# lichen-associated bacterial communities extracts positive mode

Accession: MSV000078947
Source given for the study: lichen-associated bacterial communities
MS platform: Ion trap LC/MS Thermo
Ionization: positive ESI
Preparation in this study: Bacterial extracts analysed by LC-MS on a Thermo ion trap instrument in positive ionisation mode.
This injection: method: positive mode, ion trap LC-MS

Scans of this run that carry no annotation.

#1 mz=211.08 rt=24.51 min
mz <- c(70.03, 81.83, 85.91, 90.96, 110.77, 132.76, 138.07, 141.02, 154.09, 155.00, 164.86, 182.11, 183.07, 187.64, 192.95, 194.07, 195.06, 211.46)
intensity <- c(319, 38, 546, 38, 33, 32, 80, 41, 32, 116, 62, 93, 999, 83, 142, 282, 64, 33)

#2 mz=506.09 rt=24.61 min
mz <- c(295.83, 340.94, 379.07, 392.29, 417.01, 421.84, 423.08, 435.12, 435.99, 460.39, 462.10, 474.31, 475.25, 483.78, 487.16, 488.02, 490.45, 506.37)
intensity <- c(201, 224, 211, 838, 241, 199, 187, 999, 225, 271, 396, 357, 436, 428, 581, 678, 252, 641)

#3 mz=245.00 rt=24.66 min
mz <- c(70.11, 92.74, 98.09, 120.05, 120.72, 130.04, 179.02, 181.11, 188.41, 199.25, 216.24, 217.05, 218.82, 225.80, 226.92, 228.30, 232.05, 245.20)
intensity <- c(222, 46, 52, 999, 51, 34, 51, 120, 124, 171, 191, 388, 74, 39, 48, 37, 74, 418)

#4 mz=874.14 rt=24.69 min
mz <- c(574.37, 639.99, 687.97, 742.62, 760.49, 762.03, 766.28, 768.16, 785.01, 790.33, 830.18, 833.95, 837.94, 838.67, 845.74, 850.86, 855.44, 856.37)
intensity <- c(386, 332, 385, 540, 384, 584, 374, 380, 370, 604, 388, 306, 535, 401, 375, 331, 999, 681)

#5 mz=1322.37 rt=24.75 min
mz <- c(765.91, 866.90, 878.16, 927.43, 976.47, 977.54, 978.34, 979.07, 989.97, 990.96, 1077.97, 1090.07, 1091.02, 1169.93, 1189.91, 1190.93, 1277.53, 1304.37)
intensity <- c(105, 99, 367, 98, 112, 107, 317, 89, 293, 138, 519, 842, 133, 209, 999, 201, 99, 125)

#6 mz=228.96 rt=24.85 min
mz <- c(70.07, 82.95, 110.86, 128.79, 140.16, 140.93, 146.79, 151.06, 186.96, 192.12, 192.96, 197.79, 200.15, 201.10, 204.50, 210.16, 210.90, 229.06)
intensity <- c(293, 96, 109, 369, 67, 166, 289, 104, 125, 195, 264, 94, 152, 125, 105, 129, 999, 726)

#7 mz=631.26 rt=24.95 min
mz <- c(248.84, 385.97, 393.59, 404.38, 422.29, 517.21, 518.13, 533.05, 546.30, 569.86, 573.57, 587.47, 596.77, 598.63, 602.35, 612.54, 613.28, 631.50)
intensity <- c(307, 302, 320, 502, 286, 275, 497, 312, 298, 299, 453, 365, 373, 405, 305, 930, 999, 556)

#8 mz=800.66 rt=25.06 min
mz <- c(533.33, 574.25, 602.13, 603.34, 619.03, 655.25, 673.01, 679.71, 687.38, 713.61, 736.10, 739.02, 756.39, 759.87, 769.28, 772.06, 781.83, 783.06)
intensity <- c(344, 324, 384, 272, 429, 386, 389, 323, 688, 422, 484, 374, 999, 305, 430, 802, 840, 382)

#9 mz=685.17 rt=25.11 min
mz <- c(426.99, 441.16, 513.90, 526.94, 528.92, 532.28, 540.33, 554.11, 567.31, 568.46, 572.36, 627.12, 639.56, 640.58, 641.46, 666.18, 667.16, 685.31)
intensity <- c(271, 457, 360, 197, 170, 999, 352, 283, 174, 425, 349, 167, 177, 181, 198, 337, 838, 394)

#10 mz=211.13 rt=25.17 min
mz <- c(70.06, 86.00, 112.87, 113.84, 126.74, 138.05, 146.86, 154.68, 155.29, 166.08, 167.10, 168.91, 182.96, 184.11, 192.99, 194.25, 199.72, 211.10)
intensity <- c(271, 316, 33, 35, 57, 109, 34, 156, 55, 39, 60, 33, 999, 56, 57, 109, 30, 36)

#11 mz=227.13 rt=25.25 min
mz <- c(85.93, 154.04, 181.99, 198.29, 199.01)
intensity <- c(251, 66, 814, 37, 999)

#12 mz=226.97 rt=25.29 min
mz <- c(85.92, 154.03, 182.02, 199.03)
intensity <- c(227, 92, 723, 999)

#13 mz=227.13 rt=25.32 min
mz <- c(85.98, 154.08, 181.34, 182.06, 198.32, 199.02)
intensity <- c(128, 54, 65, 506, 41, 999)

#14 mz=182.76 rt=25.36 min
mz <- c(80.86, 97.16, 98.04, 99.00, 113.73, 125.97, 126.97, 138.04, 140.91, 141.84, 153.93, 154.90, 158.74, 159.62, 164.19, 164.97, 170.12, 182.50)
intensity <- c(81, 94, 504, 125, 83, 163, 179, 210, 87, 168, 195, 309, 164, 999, 221, 473, 76, 328)

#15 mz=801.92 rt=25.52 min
mz <- c(275.04, 430.71, 573.15, 594.21, 686.35, 689.03, 701.04, 704.18, 704.91, 741.32, 752.01, 755.01, 757.05, 758.45, 769.32, 773.17, 784.17, 802.02)
intensity <- c(240, 632, 461, 266, 569, 334, 271, 355, 241, 415, 520, 305, 553, 465, 363, 999, 913, 389)

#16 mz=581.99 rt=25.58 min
mz <- c(265.78, 302.94, 333.24, 395.02, 398.06, 452.32, 459.26, 468.87, 484.35, 526.14, 537.04, 549.12, 549.99, 553.20, 563.13, 564.39, 580.19, 582.33)
intensity <- c(241, 293, 299, 284, 282, 330, 266, 497, 264, 252, 475, 322, 330, 311, 999, 424, 288, 256)

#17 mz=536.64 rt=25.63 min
mz <- c(185.99, 294.08, 321.84, 356.04, 362.89, 422.03, 424.16, 439.07, 464.04, 491.40, 492.24, 506.33, 508.01, 509.16, 517.57, 518.44, 519.30, 536.52)
intensity <- c(149, 372, 193, 168, 150, 143, 999, 169, 190, 175, 308, 123, 151, 372, 268, 659, 380, 233)

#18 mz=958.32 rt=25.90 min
mz <- c(708.23, 792.23, 819.04, 857.52, 860.55, 868.47, 877.10, 881.37, 896.93, 898.07, 913.61, 922.65, 927.40, 930.19, 938.97, 940.14, 941.11, 942.62)
intensity <- c(929, 549, 690, 707, 357, 350, 385, 736, 866, 786, 623, 363, 453, 444, 365, 999, 745, 424)

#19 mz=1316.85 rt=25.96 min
mz <- c(672.75, 719.57, 900.24, 986.76, 995.38, 1016.38, 1171.43, 1185.84, 1202.38, 1203.48, 1215.03, 1216.45, 1225.48, 1229.72, 1232.19, 1233.13, 1272.41, 1284.30)
intensity <- c(570, 288, 319, 265, 261, 366, 999, 707, 309, 243, 596, 681, 350, 546, 937, 834, 675, 484)

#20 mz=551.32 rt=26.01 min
mz <- c(250.99, 323.11, 392.24, 402.72, 420.31, 437.33, 438.18, 439.25, 505.27, 533.21, 534.13, 549.78)
intensity <- c(62, 54, 31, 30, 55, 73, 999, 210, 45, 869, 51, 34)

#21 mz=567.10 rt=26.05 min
mz <- c(277.32, 302.33, 374.79, 406.84, 427.45, 453.71, 470.26, 471.28, 479.75, 483.56, 486.74, 487.68, 523.21, 524.05, 538.02, 539.18, 540.22, 549.07)
intensity <- c(188, 289, 304, 156, 225, 180, 201, 148, 318, 165, 147, 176, 230, 158, 242, 999, 247, 476)

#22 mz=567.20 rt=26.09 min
mz <- c(301.22, 302.58, 374.78, 401.30, 471.55, 486.83, 487.48, 497.09, 510.57, 521.67, 522.56, 523.26, 524.13, 538.05, 539.02, 548.61, 549.36, 567.30)
intensity <- c(408, 531, 280, 303, 231, 340, 295, 517, 416, 621, 231, 535, 358, 558, 999, 655, 311, 561)

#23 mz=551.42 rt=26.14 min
mz <- c(265.19, 271.23, 307.11, 322.97, 396.08, 420.02, 438.18, 439.21, 442.31, 451.07, 479.32, 519.38, 533.24, 534.21, 547.59, 551.26)
intensity <- c(45, 32, 58, 60, 35, 74, 999, 206, 46, 36, 64, 40, 724, 85, 43, 56)

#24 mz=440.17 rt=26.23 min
mz <- c(229.13, 230.62, 253.94, 255.69, 257.74, 325.99, 342.01, 354.87, 380.44, 381.10, 386.48, 393.89, 395.40, 404.17, 411.92, 421.21, 422.15, 440.27)
intensity <- c(354, 232, 451, 262, 232, 472, 354, 399, 805, 813, 242, 384, 333, 320, 651, 488, 999, 912)

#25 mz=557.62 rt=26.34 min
mz <- c(338.24, 359.68, 403.12, 416.35, 452.40, 460.28, 494.20, 498.26, 499.48, 511.27, 513.13, 523.37, 526.32, 527.18, 529.15, 539.19, 540.23, 557.35)
intensity <- c(301, 648, 307, 331, 456, 516, 432, 378, 474, 605, 579, 331, 446, 495, 537, 611, 999, 795)

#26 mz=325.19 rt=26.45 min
mz <- c(209.27, 211.00, 212.25, 226.83, 240.92, 249.14, 270.64, 279.27, 280.36, 281.23, 288.21, 297.04, 303.79, 306.04, 307.39, 309.52, 320.74, 325.26)
intensity <- c(231, 334, 345, 242, 269, 214, 288, 420, 241, 792, 386, 393, 255, 401, 207, 407, 374, 999)

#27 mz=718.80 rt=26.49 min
mz <- c(443.08, 564.98, 579.46, 606.11, 617.35, 620.35, 628.30, 629.68, 635.16, 647.07, 654.64, 658.44, 672.16, 686.23, 691.41, 700.33, 701.49, 718.60)
intensity <- c(425, 372, 339, 680, 369, 323, 351, 600, 350, 512, 664, 304, 346, 632, 356, 834, 993, 999)

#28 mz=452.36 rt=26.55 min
mz <- c(348.98, 356.18, 368.77, 386.31, 387.39, 388.52, 395.51, 403.48, 407.82, 409.18, 416.36, 420.19, 424.08, 434.18, 435.05, 436.89, 443.99, 452.29)
intensity <- c(347, 238, 250, 312, 419, 402, 368, 251, 548, 275, 238, 370, 588, 999, 400, 287, 281, 860)

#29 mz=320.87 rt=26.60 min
mz <- c(206.88, 220.66, 223.09, 233.97, 235.86, 252.41, 256.83, 274.26, 277.19, 284.90, 290.49, 292.03, 293.09, 302.11, 303.00, 305.19, 306.20, 312.64)
intensity <- c(189, 431, 294, 414, 187, 220, 186, 206, 189, 181, 215, 999, 254, 253, 368, 190, 169, 154)

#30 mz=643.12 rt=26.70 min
mz <- c(398.41, 410.51, 442.42, 462.52, 496.51, 522.35, 526.82, 529.11, 543.05, 582.97, 595.06, 597.33, 598.11, 611.37, 615.12, 620.13, 625.13, 643.47)
intensity <- c(444, 347, 314, 357, 382, 341, 445, 461, 311, 408, 537, 476, 565, 572, 350, 324, 999, 350)

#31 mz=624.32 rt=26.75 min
mz <- c(370.05, 390.10, 428.96, 437.16, 495.14, 498.91, 510.30, 511.13, 553.23, 566.13, 579.84, 587.83, 592.30, 596.06, 606.13, 607.04, 608.78, 624.42)
intensity <- c(219, 400, 221, 274, 534, 171, 222, 999, 174, 495, 287, 148, 209, 310, 361, 159, 206, 728)

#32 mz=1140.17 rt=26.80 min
mz <- c(390.87, 472.00, 556.53, 712.23, 717.19, 719.76, 752.21, 804.86, 848.83, 970.88, 1040.42, 1044.24, 1052.96, 1057.90, 1080.76, 1095.40, 1096.46, 1110.15)
intensity <- c(467, 411, 832, 758, 284, 999, 506, 885, 618, 339, 690, 436, 660, 738, 499, 724, 307, 598)

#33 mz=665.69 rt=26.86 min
mz <- c(209.00, 382.67, 517.14, 518.00, 521.87, 529.43, 535.26, 547.06, 553.27, 560.38, 572.49, 594.31, 608.13, 632.62, 637.35, 647.34, 648.36, 665.42)
intensity <- c(284, 376, 230, 247, 307, 497, 322, 533, 436, 253, 264, 314, 253, 271, 653, 731, 474, 999)

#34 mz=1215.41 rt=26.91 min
mz <- c(530.49, 608.85, 638.82, 674.76, 777.03, 899.41, 906.49, 967.74, 1015.31, 1028.59, 1030.27, 1036.42, 1079.40, 1095.82, 1099.42, 1118.95, 1134.56, 1154.98)
intensity <- c(409, 438, 466, 714, 461, 872, 608, 389, 384, 382, 999, 722, 355, 568, 856, 395, 382, 549)

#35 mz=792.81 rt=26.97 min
mz <- c(360.14, 479.16, 524.10, 536.27, 615.82, 660.65, 679.36, 680.17, 708.90, 747.13, 750.04, 760.24, 764.39, 765.24, 774.37, 775.25, 778.79, 792.42)
intensity <- c(999, 307, 384, 408, 246, 620, 646, 585, 310, 704, 395, 308, 260, 388, 785, 401, 342, 471)

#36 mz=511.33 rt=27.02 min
mz <- c(252.50, 285.45, 330.55, 353.44, 366.41, 367.08, 393.60, 397.03, 399.61, 425.80, 443.09, 466.58, 467.83, 468.52, 482.09, 483.03, 493.37, 497.62)
intensity <- c(157, 220, 247, 188, 164, 163, 166, 232, 330, 183, 240, 201, 262, 174, 530, 401, 999, 199)

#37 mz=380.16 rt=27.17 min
mz <- c(226.12, 260.31, 274.23, 282.82, 305.04, 310.11, 321.16, 334.09, 335.00, 337.88, 347.19, 351.04, 352.18, 361.10, 362.25, 371.50, 377.13, 380.23)
intensity <- c(292, 208, 197, 747, 276, 323, 225, 205, 230, 284, 290, 412, 315, 439, 983, 268, 223, 999)

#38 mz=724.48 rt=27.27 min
mz <- c(416.98, 492.43, 503.40, 574.60, 598.08, 607.23, 610.04, 611.98, 626.25, 653.35, 666.36, 679.87, 687.07, 695.76, 705.03, 705.89, 706.53, 724.44)
intensity <- c(147, 236, 186, 137, 197, 157, 230, 467, 140, 154, 153, 628, 347, 158, 411, 203, 999, 600)

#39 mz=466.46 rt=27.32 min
mz <- c(249.78, 306.80, 322.34, 347.97, 375.00, 379.40, 380.11, 402.63, 420.59, 422.20, 438.23, 440.23, 448.20, 449.27, 451.20, 458.34, 459.28, 466.15)
intensity <- c(596, 355, 249, 469, 229, 295, 245, 502, 343, 245, 760, 252, 999, 344, 336, 312, 317, 737)

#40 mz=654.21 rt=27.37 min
mz <- c(394.92, 449.47, 456.19, 490.11, 540.14, 541.15, 554.04, 556.27, 571.23, 593.91, 607.24, 608.14, 610.19, 611.41, 621.16, 635.27, 636.18, 654.52)
intensity <- c(82, 83, 87, 86, 943, 999, 94, 114, 84, 211, 94, 151, 92, 97, 108, 136, 178, 194)

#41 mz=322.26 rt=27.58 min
mz <- c(204.75, 209.00, 227.64, 232.93, 259.71, 262.02, 263.20, 275.20, 279.26, 280.20, 293.16, 293.98, 302.95, 304.17, 308.34, 309.57, 320.65, 322.20)
intensity <- c(126, 119, 115, 139, 134, 105, 147, 96, 317, 125, 166, 171, 282, 662, 178, 149, 151, 999)

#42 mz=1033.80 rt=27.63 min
mz <- c(366.87, 596.41, 606.31, 700.95, 730.91, 807.37, 821.27, 833.97, 864.69, 904.36, 911.25, 920.38, 949.46, 957.45, 973.18, 988.63, 992.14, 1034.16)
intensity <- c(244, 981, 159, 933, 156, 384, 162, 208, 189, 152, 366, 438, 237, 309, 336, 682, 999, 169)

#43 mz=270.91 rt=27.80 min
mz <- c(79.02, 80.86, 82.93, 86.72, 98.84, 104.86, 109.16, 115.26, 116.92, 117.82, 128.79, 143.66, 161.15, 166.88, 168.86, 170.73, 184.92)
intensity <- c(108, 268, 162, 164, 999, 58, 59, 43, 48, 49, 54, 69, 53, 74, 327, 52, 759)

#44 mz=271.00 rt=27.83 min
mz <- c(78.96, 81.04, 86.81, 98.89, 114.63, 116.66, 168.63, 183.84, 184.87, 225.20, 241.70, 242.84)
intensity <- c(72, 64, 147, 999, 42, 107, 189, 49, 600, 68, 58, 53)

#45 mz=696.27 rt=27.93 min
mz <- c(224.08, 257.06, 353.99, 367.36, 368.09, 396.01, 440.49, 468.03, 513.11, 519.99, 529.53, 560.12, 564.88, 582.23, 583.25, 677.36, 678.43, 696.51)
intensity <- c(279, 208, 128, 138, 198, 146, 171, 367, 295, 143, 132, 182, 380, 999, 573, 430, 232, 345)

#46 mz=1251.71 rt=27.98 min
mz <- c(696.87, 724.99, 843.38, 887.83, 894.43, 902.22, 919.54, 950.15, 963.44, 998.36, 1076.63, 1084.93, 1138.65, 1180.04, 1191.35, 1193.09, 1207.16, 1223.75)
intensity <- c(244, 999, 307, 380, 965, 384, 244, 207, 262, 317, 195, 212, 420, 249, 304, 322, 375, 191)

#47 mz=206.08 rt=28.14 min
mz <- c(105.09, 135.19, 137.87, 145.05, 158.99, 159.96, 161.16, 163.25, 164.06, 176.47, 177.18, 177.96, 179.09, 187.00, 188.01, 193.89, 202.70, 206.11)
intensity <- c(141, 169, 251, 126, 198, 127, 202, 244, 125, 252, 367, 268, 175, 432, 421, 141, 313, 999)

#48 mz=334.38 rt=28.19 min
mz <- c(222.21, 243.31, 245.46, 246.11, 256.09, 272.50, 277.60, 278.64, 288.25, 289.13, 293.04, 306.20, 310.54, 315.40, 316.26, 316.97, 317.63, 334.24)
intensity <- c(183, 93, 131, 79, 111, 182, 165, 105, 325, 378, 116, 530, 118, 113, 433, 116, 78, 999)

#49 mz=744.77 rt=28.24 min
mz <- c(444.19, 506.33, 574.10, 613.17, 622.46, 629.80, 631.44, 632.18, 635.22, 645.18, 665.53, 673.20, 680.28, 683.99, 685.65, 702.94, 726.35, 744.38)
intensity <- c(92, 129, 107, 144, 317, 183, 151, 999, 109, 100, 109, 132, 275, 180, 113, 108, 306, 454)

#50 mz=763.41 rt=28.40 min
mz <- c(364.19, 463.30, 464.02, 532.47, 551.29, 618.22, 645.62, 646.27, 646.92, 650.50, 664.38, 665.34, 689.09, 706.03, 717.19, 745.35, 746.15)
intensity <- c(152, 999, 41, 36, 123, 209, 59, 311, 44, 53, 932, 140, 53, 43, 49, 992, 66)

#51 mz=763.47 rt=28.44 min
mz <- c(346.05, 364.26, 463.26, 618.28, 628.20, 646.22, 650.34, 664.30, 665.25, 717.44, 744.45, 745.37, 746.11)
intensity <- c(41, 72, 978, 285, 42, 536, 52, 894, 102, 120, 37, 999, 120)

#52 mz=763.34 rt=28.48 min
mz <- c(364.10, 463.26, 532.16, 551.37, 574.92, 618.30, 646.24, 664.32, 665.33, 689.35, 717.15, 745.32)
intensity <- c(127, 999, 98, 45, 42, 225, 445, 854, 41, 36, 78, 869)

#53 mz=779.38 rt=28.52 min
mz <- c(371.34, 479.21, 565.99, 634.27, 635.35, 652.31, 662.11, 666.22, 674.57, 680.07, 689.43, 721.33, 722.43, 732.21, 733.20, 735.37, 751.41, 761.29)
intensity <- c(85, 999, 180, 596, 87, 127, 302, 115, 121, 284, 141, 223, 88, 88, 235, 600, 130, 580)

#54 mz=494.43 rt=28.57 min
mz <- c(282.71, 283.76, 363.08, 379.87, 380.99, 416.10, 423.13, 432.99, 447.75, 448.89, 451.38, 465.32, 465.99, 475.30, 476.07, 477.02, 488.13, 492.82)
intensity <- c(128, 99, 149, 650, 999, 152, 101, 105, 97, 137, 111, 93, 878, 177, 254, 154, 245, 120)

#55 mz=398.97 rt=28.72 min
mz <- c(223.85, 229.91, 241.04, 266.11, 267.89, 287.10, 293.89, 301.42, 334.08, 344.61, 351.03, 351.98, 353.17, 356.22, 370.03, 371.05, 380.29, 399.01)
intensity <- c(161, 209, 367, 233, 508, 162, 795, 164, 291, 161, 195, 999, 309, 223, 535, 164, 236, 398)

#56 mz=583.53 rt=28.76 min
mz <- c(327.50, 372.94, 425.98, 447.33, 508.86, 511.06, 522.51, 523.70, 536.56, 537.32, 538.30, 544.96, 552.11, 554.84, 564.15, 565.16, 566.16, 583.23)
intensity <- c(191, 187, 194, 168, 223, 323, 268, 160, 237, 292, 172, 166, 199, 535, 503, 999, 645, 391)

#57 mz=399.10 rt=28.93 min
mz <- c(145.08, 188.76, 203.31, 212.98, 222.47, 228.82, 240.89, 294.89, 296.12, 301.12, 309.18, 334.15, 351.25, 352.01, 380.22, 381.28, 382.22, 399.30)
intensity <- c(113, 67, 75, 117, 140, 62, 280, 115, 195, 65, 80, 59, 98, 999, 59, 199, 62, 157)

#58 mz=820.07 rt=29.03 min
mz <- c(605.25, 616.97, 664.05, 679.15, 689.94, 706.21, 707.36, 711.12, 734.27, 746.21, 759.22, 760.35, 774.29, 775.66, 791.20, 801.04, 802.03, 810.14)
intensity <- c(310, 257, 331, 351, 236, 816, 546, 286, 219, 483, 219, 363, 286, 484, 668, 999, 724, 249)

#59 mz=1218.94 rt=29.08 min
mz <- c(410.69, 649.35, 746.18, 856.13, 890.04, 917.42, 983.16, 1061.33, 1075.23, 1084.08, 1100.35, 1102.63, 1148.56, 1158.38, 1174.23, 1181.19, 1191.06, 1200.66)
intensity <- c(303, 237, 288, 235, 263, 351, 255, 406, 478, 274, 370, 500, 294, 999, 317, 265, 268, 769)

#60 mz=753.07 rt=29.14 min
mz <- c(267.31, 353.47, 372.30, 557.57, 596.20, 601.25, 615.61, 639.15, 640.00, 656.00, 681.40, 707.99, 709.40, 720.37, 725.41, 733.92, 734.58, 753.40)
intensity <- c(229, 212, 237, 272, 231, 268, 232, 959, 719, 287, 269, 354, 372, 404, 300, 359, 999, 461)

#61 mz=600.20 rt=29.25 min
mz <- c(307.00, 334.62, 408.58, 430.96, 442.98, 453.11, 471.22, 480.36, 496.05, 527.91, 529.99, 556.28, 568.32, 570.91, 571.97, 574.34, 582.31, 600.45)
intensity <- c(221, 170, 434, 196, 149, 146, 172, 220, 166, 216, 152, 481, 180, 442, 178, 151, 662, 999)

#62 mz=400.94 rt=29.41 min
mz <- c(223.83, 256.12, 287.05, 295.05, 300.41, 310.95, 312.84, 353.96, 355.33, 356.35, 357.31, 371.68, 372.57, 374.45, 382.25, 383.30, 386.09, 401.25)
intensity <- c(349, 611, 345, 395, 304, 280, 285, 355, 327, 482, 315, 612, 251, 258, 937, 999, 593, 473)

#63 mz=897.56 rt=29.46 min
mz <- c(485.16, 584.34, 597.10, 641.49, 751.21, 776.54, 782.23, 784.36, 785.47, 796.14, 837.41, 839.70, 851.25, 865.08, 866.82, 879.22, 880.25, 897.52)
intensity <- c(355, 396, 418, 759, 360, 587, 696, 440, 934, 360, 403, 555, 408, 395, 357, 999, 615, 898)

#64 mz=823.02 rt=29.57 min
mz <- c(467.45, 605.93, 656.64, 708.64, 709.31, 710.37, 741.35, 752.07, 758.98, 776.40, 777.26, 790.23, 791.07, 795.06, 795.93, 804.15, 805.36, 821.51)
intensity <- c(313, 958, 340, 361, 394, 705, 433, 445, 337, 999, 291, 627, 335, 333, 431, 479, 512, 447)

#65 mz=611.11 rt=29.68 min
mz <- c(379.16, 428.96, 439.67, 457.56, 482.74, 497.06, 539.68, 544.16, 547.09, 553.88, 554.96, 555.58, 566.49, 574.82, 579.31, 592.14, 593.15, 611.36)
intensity <- c(232, 326, 248, 287, 230, 588, 249, 489, 298, 254, 248, 273, 524, 291, 493, 737, 999, 938)

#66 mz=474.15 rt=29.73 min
mz <- c(174.63, 196.80, 238.87, 244.92, 316.26, 360.04, 372.14, 376.01, 413.29, 430.25, 431.15, 442.26, 448.77, 449.57, 450.18, 456.36, 457.40, 474.18)
intensity <- c(801, 405, 406, 401, 293, 433, 292, 560, 338, 357, 451, 577, 999, 476, 448, 776, 387, 584)

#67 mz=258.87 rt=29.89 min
mz <- c(158.92, 161.19, 202.73, 212.94, 215.21, 216.95, 222.24, 226.57, 230.06, 231.19, 234.66, 239.86, 241.07, 242.18, 243.22, 244.06, 248.70, 259.09)
intensity <- c(36, 72, 46, 59, 43, 37, 62, 47, 69, 67, 75, 86, 151, 54, 140, 85, 41, 999)

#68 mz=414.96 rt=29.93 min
mz <- c(254.50, 302.04, 306.62, 317.29, 342.50, 344.63, 346.65, 353.96, 358.98, 367.53, 369.23, 383.20, 387.10, 396.00, 397.07, 397.85, 398.93, 415.19)
intensity <- c(150, 205, 170, 170, 186, 999, 177, 186, 142, 332, 230, 168, 224, 451, 748, 134, 285, 344)

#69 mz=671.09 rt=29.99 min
mz <- c(350.17, 396.23, 462.13, 500.00, 556.97, 558.15, 575.70, 594.33, 615.23, 626.25, 627.07, 635.20, 638.00, 641.66, 642.97, 652.00, 652.94, 655.75)
intensity <- c(624, 344, 428, 428, 489, 384, 337, 445, 405, 353, 752, 363, 796, 364, 411, 876, 999, 678)

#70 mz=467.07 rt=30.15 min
mz <- c(301.22, 324.19, 349.37, 355.17, 381.36, 402.99, 410.05, 422.20, 423.91, 434.25, 435.64, 437.22, 439.27, 443.52, 448.20, 449.17, 457.19, 467.26)
intensity <- c(168, 178, 189, 149, 265, 156, 148, 279, 282, 175, 208, 291, 251, 199, 499, 661, 249, 999)

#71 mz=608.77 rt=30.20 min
mz <- c(329.45, 360.56, 366.69, 382.06, 462.45, 486.94, 492.00, 495.20, 501.44, 516.69, 537.15, 538.10, 549.41, 550.38, 565.19, 572.12, 590.28, 591.41)
intensity <- c(261, 304, 309, 302, 284, 264, 436, 671, 456, 290, 692, 255, 389, 288, 317, 324, 999, 611)

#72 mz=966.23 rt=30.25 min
mz <- c(656.25, 721.30, 737.26, 784.62, 803.87, 852.41, 854.53, 905.47, 907.22, 910.12, 919.32, 920.44, 922.42, 935.61, 937.90, 947.43, 948.27, 964.42)
intensity <- c(275, 285, 423, 284, 383, 387, 306, 395, 377, 286, 284, 418, 548, 478, 272, 999, 581, 583)

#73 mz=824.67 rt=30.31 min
mz <- c(444.16, 629.84, 665.56, 671.21, 680.43, 710.22, 711.23, 712.16, 722.26, 738.13, 777.23, 781.31, 792.30, 793.36, 805.29, 806.41, 809.22, 824.50)
intensity <- c(193, 256, 247, 173, 279, 351, 454, 999, 174, 171, 183, 220, 198, 558, 303, 973, 309, 765)

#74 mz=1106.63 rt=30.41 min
mz <- c(480.07, 571.19, 825.46, 831.21, 833.94, 882.39, 901.15, 904.04, 922.30, 928.82, 963.35, 988.31, 1044.89, 1075.12, 1078.39, 1088.28, 1106.28, 1106.97)
intensity <- c(316, 225, 618, 999, 693, 317, 412, 257, 265, 258, 356, 346, 491, 403, 306, 653, 488, 613)
